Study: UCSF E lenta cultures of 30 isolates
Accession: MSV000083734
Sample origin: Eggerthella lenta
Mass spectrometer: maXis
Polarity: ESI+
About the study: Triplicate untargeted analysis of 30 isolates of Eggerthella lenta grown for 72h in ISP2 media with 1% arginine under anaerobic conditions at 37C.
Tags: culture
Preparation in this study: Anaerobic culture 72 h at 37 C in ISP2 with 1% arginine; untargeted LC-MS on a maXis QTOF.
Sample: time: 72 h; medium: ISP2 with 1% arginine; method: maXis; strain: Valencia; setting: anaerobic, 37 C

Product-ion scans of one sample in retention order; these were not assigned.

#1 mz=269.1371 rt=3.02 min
269.135 = 1000; 105.069 = 195; 136.061 = 192; 166.084 = 162; 86.100 = 141
198.091 = 138; 252.137 = 138; 197.053 = 135; 204.124 = 127; 196.079 = 124
128.065 = 119; 217.122 = 119; 113.058 = 116; 180.102 = 116; 224.229 = 111
193.042 = 108; 97.067 = 105; 143.002 = 105; 195.105 = 105; 164.044 = 100
179.112 = 97; 263.075 = 97; 146.057 = 95; 200.155 = 95; 84.080 = 92
123.055 = 92; 133.108 = 92; 229.156 = 92

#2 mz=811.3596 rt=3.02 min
811.358 = 1000; 201.123 = 186; 120.083 = 160; 130.065 = 125; 808.388 = 97
344.145 = 87; 352.169 = 87; 213.127 = 82; 184.112 = 80; 229.125 = 80
155.074 = 76; 400.196 = 75; 805.928 = 75; 473.202 = 73; 808.489 = 73
217.138 = 70; 300.167 = 70; 593.312 = 70; 809.725 = 70; 662.341 = 69
604.302 = 68; 381.124 = 67; 235.104 = 66; 532.746 = 65; 781.402 = 65
254.142 = 63; 401.181 = 63; 558.194 = 63

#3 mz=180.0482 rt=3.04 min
180.051 = 1000; 123.081 = 274; 123.041 = 213; 83.930 = 169; 167.048 = 143
84.047 = 121; 165.055 = 121; 89.061 = 115; 133.098 = 115; 136.071 = 115
128.062 = 111; 132.962 = 111; 136.090 = 99; 165.098 = 92; 134.944 = 86
138.035 = 86; 95.087 = 83; 84.958 = 76; 151.120 = 73; 153.142 = 73
134.101 = 67; 138.089 = 67; 161.053 = 35

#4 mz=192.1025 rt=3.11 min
174.094 = 1000; 192.099 = 578; 149.952 = 258; 135.042 = 227; 136.086 = 227
155.037 = 222; 152.029 = 218; 87.982 = 209; 100.020 = 204; 151.997 = 200
132.050 = 178; 134.014 = 178; 159.065 = 169; 110.972 = 164; 131.072 = 156
149.079 = 151; 160.043 = 147; 108.012 = 138; 149.044 = 138; 174.070 = 138
107.049 = 133; 165.063 = 133; 175.100 = 133; 167.935 = 129; 123.116 = 124
173.117 = 116; 129.071 = 111; 171.012 = 107

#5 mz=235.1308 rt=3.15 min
105.034 = 1000; 151.971 = 477; 177.126 = 459; 199.147 = 459; 228.143 = 414
173.040 = 369; 117.039 = 360; 167.086 = 351; 182.192 = 351; 131.068 = 333
85.039 = 324; 165.070 = 306; 191.122 = 306; 81.069 = 297; 162.973 = 297
121.066 = 288; 223.065 = 288; 110.975 = 270; 152.971 = 270; 210.187 = 270
149.127 = 261; 167.032 = 261; 179.074 = 261; 121.100 = 252; 110.071 = 243
193.138 = 243; 184.964 = 234; 200.070 = 234

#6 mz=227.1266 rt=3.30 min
227.127 = 1000; 185.099 = 50; 169.002 = 45; 191.099 = 44; 167.107 = 42
181.064 = 42; 216.106 = 40; 97.100 = 37; 185.071 = 34; 157.015 = 34
197.109 = 34; 208.100 = 34; 97.968 = 32; 123.080 = 32; 151.087 = 31
185.170 = 31; 206.013 = 31; 91.055 = 30; 100.112 = 30; 118.087 = 29
169.096 = 29; 183.114 = 29; 210.009 = 29; 212.159 = 29; 181.155 = 29
210.090 = 29; 105.938 = 28; 124.091 = 28

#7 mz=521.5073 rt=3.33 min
498.494 = 1000; 442.482 = 452; 507.494 = 444; 451.495 = 417; 395.483 = 381
121.086 = 226; 480.497 = 222; 353.136 = 210; 422.844 = 202; 215.136 = 198
424.184 = 194; 383.285 = 190; 97.064 = 187; 296.099 = 179; 336.691 = 175
86.099 = 171; 291.141 = 171; 122.085 = 167; 498.986 = 167; 143.118 = 163
143.000 = 159; 235.136 = 159; 284.001 = 159; 388.084 = 159; 401.155 = 159
114.919 = 155; 425.179 = 155; 138.058 = 147

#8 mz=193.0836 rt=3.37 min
193.086 = 1000; 135.040 = 531; 142.035 = 451; 177.114 = 425; 186.986 = 425
135.121 = 416; 161.066 = 407; 81.035 = 398; 137.103 = 389; 111.009 = 372
177.093 = 363; 165.064 = 345; 133.100 = 336; 162.058 = 336; 129.038 = 327
138.055 = 319; 154.124 = 319; 109.928 = 310; 171.036 = 301; 191.111 = 301
163.054 = 292; 175.087 = 292; 84.961 = 283; 144.098 = 265; 98.056 = 221
146.965 = 221; 107.048 = 212; 128.018 = 150

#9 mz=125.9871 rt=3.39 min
84.960 = 1000; 102.970 = 135; 97.056 = 77; 113.038 = 66; 98.973 = 56
95.059 = 50; 118.970 = 48; 111.026 = 47; 85.065 = 30; 84.993 = 23

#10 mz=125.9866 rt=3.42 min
84.960 = 1000; 102.970 = 151; 99.047 = 78; 109.026 = 73

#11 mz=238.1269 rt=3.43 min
238.127 = 1000; 206.102 = 88; 220.114 = 72; 194.097 = 48; 204.083 = 47
154.069 = 44; 208.081 = 43; 140.054 = 36; 161.083 = 34; 223.101 = 33
123.085 = 30; 148.073 = 24; 221.122 = 24; 178.067 = 23; 176.108 = 21
139.043 = 21; 179.074 = 21; 207.107 = 17; 181.085 = 15; 192.088 = 15
163.056 = 15; 95.088 = 14; 118.066 = 14; 148.032 = 14; 135.114 = 14
139.011 = 14; 126.036 = 13; 192.144 = 13

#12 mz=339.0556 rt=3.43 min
339.055 = 1000; 337.105 = 241; 337.231 = 191; 337.163 = 184; 123.040 = 145
139.007 = 122; 117.056 = 120; 165.052 = 113; 209.085 = 108; 313.041 = 103
125.019 = 97; 153.014 = 97; 283.108 = 97; 247.020 = 90; 297.105 = 90
173.084 = 87; 177.088 = 87; 201.082 = 87; 221.101 = 87; 131.079 = 85
157.032 = 85; 199.048 = 85; 276.870 = 83; 280.976 = 83; 87.101 = 80
183.075 = 80; 296.090 = 80; 311.193 = 80

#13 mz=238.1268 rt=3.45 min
238.129 = 1000; 220.118 = 110; 179.081 = 107; 117.089 = 82; 129.071 = 82
208.080 = 75; 186.098 = 71; 199.078 = 66; 187.047 = 65; 113.968 = 64
123.044 = 64; 211.149 = 64; 104.043 = 56; 145.071 = 56; 158.058 = 55
203.182 = 55; 121.101 = 52; 140.048 = 51; 177.091 = 51; 193.998 = 51
131.085 = 49; 184.087 = 49; 190.120 = 49; 144.082 = 48; 193.027 = 47
153.025 = 45; 173.022 = 45; 176.109 = 45

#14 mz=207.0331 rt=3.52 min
207.034 = 1000; 191.002 = 958; 192.003 = 157; 133.013 = 104; 118.999 = 91
162.970 = 81; 189.024 = 76; 151.026 = 74; 164.986 = 63; 180.981 = 61
178.965 = 58; 196.977 = 48; 194.997 = 48; 192.998 = 44; 137.010 = 41
176.986 = 33; 175.980 = 32; 169.036 = 28; 160.953 = 26; 153.005 = 25
119.999 = 23; 197.977 = 21; 115.004 = 20; 162.934 = 20; 179.001 = 17
165.987 = 16; 132.006 = 15; 182.997 = 14

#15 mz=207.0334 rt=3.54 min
191.001 = 1000; 207.034 = 947; 192.001 = 187; 196.976 = 126; 151.025 = 94
164.984 = 85; 137.010 = 76; 178.963 = 73; 162.971 = 72; 133.017 = 69
193.000 = 62; 169.034 = 50; 189.024 = 48; 118.996 = 45; 160.956 = 44
176.984 = 44; 115.005 = 40; 180.978 = 40; 198.954 = 29; 175.974 = 26
134.016 = 24; 153.002 = 23; 121.016 = 23; 125.985 = 23; 120.995 = 21
188.985 = 21; 162.940 = 20; 153.024 = 18

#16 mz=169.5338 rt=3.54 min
167.032 = 1000; 158.027 = 760; 149.020 = 562; 159.023 = 356; 75.025 = 348
148.995 = 237; 109.065 = 185; 168.030 = 174; 114.952 = 148; 163.111 = 113
151.044 = 108; 84.958 = 100; 123.082 = 98; 125.135 = 95; 130.960 = 92
81.069 = 90; 115.007 = 90; 132.961 = 90; 128.075 = 87; 132.993 = 87
150.972 = 87; 166.173 = 87; 93.053 = 77; 160.022 = 77; 140.017 = 74
152.024 = 74; 135.027 = 71; 167.072 = 66

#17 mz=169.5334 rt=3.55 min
158.026 = 1000; 167.030 = 877; 109.064 = 186; 75.027 = 131; 168.028 = 94
132.965 = 92; 159.025 = 83; 149.021 = 77; 134.960 = 69; 111.050 = 59
119.014 = 53; 115.949 = 51; 114.953 = 49; 111.077 = 48; 164.970 = 47
97.025 = 44; 140.015 = 44; 166.998 = 44; 157.008 = 42; 159.043 = 42
98.058 = 40; 111.118 = 36; 148.003 = 36; 109.117 = 34; 124.117 = 31
90.948 = 30; 76.029 = 29

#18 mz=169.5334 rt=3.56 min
167.030 = 1000; 158.026 = 982; 109.067 = 118; 153.026 = 98; 159.028 = 89
157.010 = 82; 149.023 = 79; 75.027 = 76; 111.080 = 71; 160.026 = 57
166.010 = 56; 118.044 = 49; 95.086 = 45; 111.046 = 44; 123.080 = 44
164.882 = 44; 157.997 = 42; 95.050 = 41; 155.064 = 40; 168.030 = 40
137.024 = 39; 150.027 = 39; 151.152 = 39; 88.952 = 38; 157.066 = 38
99.064 = 36; 136.942 = 36; 152.022 = 35

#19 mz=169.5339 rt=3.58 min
158.025 = 1000; 167.031 = 575; 109.065 = 215; 168.029 = 164; 159.018 = 94
123.080 = 78; 149.021 = 73; 157.000 = 72; 156.072 = 70; 98.064 = 63
148.995 = 63; 151.152 = 63; 130.984 = 61; 81.069 = 60; 127.041 = 60
96.033 = 58; 111.043 = 57; 138.042 = 57; 159.051 = 54; 141.002 = 52
94.037 = 51; 126.061 = 49; 140.012 = 46; 153.025 = 46; 123.117 = 45
150.998 = 45; 151.085 = 43; 141.093 = 42

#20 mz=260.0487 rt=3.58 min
195.034 = 1000; 225.047 = 509; 186.031 = 428; 223.064 = 319; 158.027 = 257
191.003 = 234; 196.035 = 216; 207.032 = 196; 177.023 = 184; 133.017 = 174
191.999 = 172; 208.036 = 162; 149.045 = 150; 227.037 = 146; 226.044 = 141
187.028 = 131; 223.010 = 129; 167.010 = 101; 151.028 = 99; 190.970 = 99
132.965 = 95; 209.011 = 95; 111.079 = 83; 211.010 = 83; 224.063 = 83
128.009 = 81; 150.047 = 81; 153.129 = 81

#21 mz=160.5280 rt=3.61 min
158.026 = 1000; 75.027 = 243; 150.973 = 182; 149.021 = 117; 133.011 = 109
114.952 = 107; 130.982 = 105; 153.022 = 104; 151.025 = 97; 158.055 = 90
126.047 = 88; 149.049 = 87; 159.018 = 85; 125.058 = 76; 128.047 = 75
150.018 = 75; 147.065 = 68; 77.037 = 65; 120.054 = 65; 115.958 = 63
141.094 = 58; 93.038 = 56; 118.033 = 53; 131.012 = 53; 94.042 = 42
148.920 = 42; 113.945 = 39; 143.076 = 39

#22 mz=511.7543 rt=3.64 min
500.246 = 1000; 500.749 = 416; 481.084 = 199; 280.065 = 127; 501.245 = 122
261.028 = 113; 279.041 = 91; 124.991 = 84; 491.245 = 81; 491.748 = 76
219.020 = 63; 335.029 = 62; 170.996 = 59; 107.085 = 49; 129.056 = 48
189.010 = 42; 201.006 = 42; 511.752 = 41; 121.101 = 41; 140.986 = 40
110.976 = 40; 275.006 = 40; 185.016 = 38; 161.133 = 37; 119.085 = 37
501.750 = 36; 133.100 = 34; 293.015 = 32

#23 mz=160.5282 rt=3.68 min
158.026 = 1000; 149.020 = 357; 75.027 = 257; 149.045 = 257; 132.962 = 242
150.029 = 178; 143.051 = 167; 150.971 = 156; 120.084 = 145; 159.023 = 145
138.063 = 141; 107.087 = 134; 127.056 = 119; 146.083 = 115; 133.016 = 112
93.038 = 108; 98.977 = 104; 157.950 = 71; 147.026 = 59; 129.952 = 41

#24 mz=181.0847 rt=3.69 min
167.032 = 1000; 158.025 = 881; 75.026 = 197; 141.961 = 191; 149.020 = 160
181.087 = 141; 132.967 = 132; 123.085 = 85; 148.995 = 85; 159.029 = 74
156.139 = 71; 153.142 = 69; 133.015 = 64; 140.015 = 63; 125.095 = 61
170.031 = 60; 151.026 = 59; 176.905 = 59; 114.952 = 58; 168.032 = 53
130.983 = 52; 93.034 = 44; 137.129 = 44; 150.004 = 44; 81.069 = 43
178.960 = 40; 138.061 = 39; 165.067 = 39

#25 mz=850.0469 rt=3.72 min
807.999 = 1000; 675.984 = 181; 655.983 = 114; 380.896 = 112; 248.919 = 97
210.915 = 91; 245.946 = 78; 148.051 = 75; 564.946 = 75; 228.911 = 74
818.526 = 74; 155.981 = 71; 681.146 = 69; 215.060 = 68; 576.833 = 66
286.109 = 65; 250.062 = 63; 146.021 = 62; 423.235 = 62; 216.957 = 60
249.931 = 59; 289.944 = 59; 809.016 = 59; 850.054 = 59; 285.127 = 56
453.925 = 56; 635.969 = 56; 805.449 = 56

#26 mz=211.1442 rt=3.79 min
211.146 = 1000; 86.096 = 286; 192.071 = 104; 110.062 = 98; 83.085 = 93
203.141 = 89; 137.060 = 86; 97.089 = 84; 120.090 = 82; 162.940 = 82
178.970 = 82; 183.152 = 82; 114.096 = 80; 161.071 = 78; 187.098 = 78
150.104 = 75; 139.135 = 73; 148.122 = 71; 169.025 = 71; 113.068 = 69
154.074 = 67; 198.041 = 67; 98.979 = 60; 99.062 = 60; 181.087 = 60
192.998 = 58; 98.056 = 55; 185.160 = 55

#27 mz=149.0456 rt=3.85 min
149.048 = 1000; 133.016 = 265; 78.024 = 222; 146.063 = 156; 125.018 = 146
115.033 = 142; 137.056 = 142; 81.006 = 138; 107.027 = 138; 75.045 = 131
130.981 = 127; 142.069 = 116; 114.952 = 102

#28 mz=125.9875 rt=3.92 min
84.959 = 1000; 97.078 = 75; 98.979 = 71; 117.961 = 62; 95.050 = 54

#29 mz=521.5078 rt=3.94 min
498.496 = 1000; 451.484 = 798; 442.489 = 539; 395.485 = 361; 175.031 = 346
442.986 = 284; 507.504 = 274; 205.156 = 245; 166.104 = 236; 279.100 = 226
518.997 = 216; 278.104 = 207; 518.345 = 207; 242.145 = 202; 321.951 = 202
519.333 = 202; 279.026 = 197; 490.497 = 197; 107.084 = 192; 281.045 = 192
123.039 = 188; 345.207 = 188; 359.135 = 183; 386.714 = 178; 407.989 = 178
478.278 = 178; 148.044 = 173; 287.019 = 173

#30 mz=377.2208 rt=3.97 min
377.225 = 1000; 139.005 = 140; 313.121 = 126; 115.079 = 119; 264.991 = 113
143.092 = 91; 97.062 = 89; 117.056 = 82; 319.111 = 82; 149.061 = 80
212.101 = 76; 213.105 = 74; 353.032 = 74; 129.074 = 72; 323.232 = 72
86.094 = 70; 187.028 = 64; 236.121 = 64; 258.091 = 64; 147.068 = 60
169.992 = 60; 319.187 = 58; 299.023 = 56; 239.106 = 54; 303.208 = 53
329.209 = 53; 166.092 = 49; 271.113 = 49
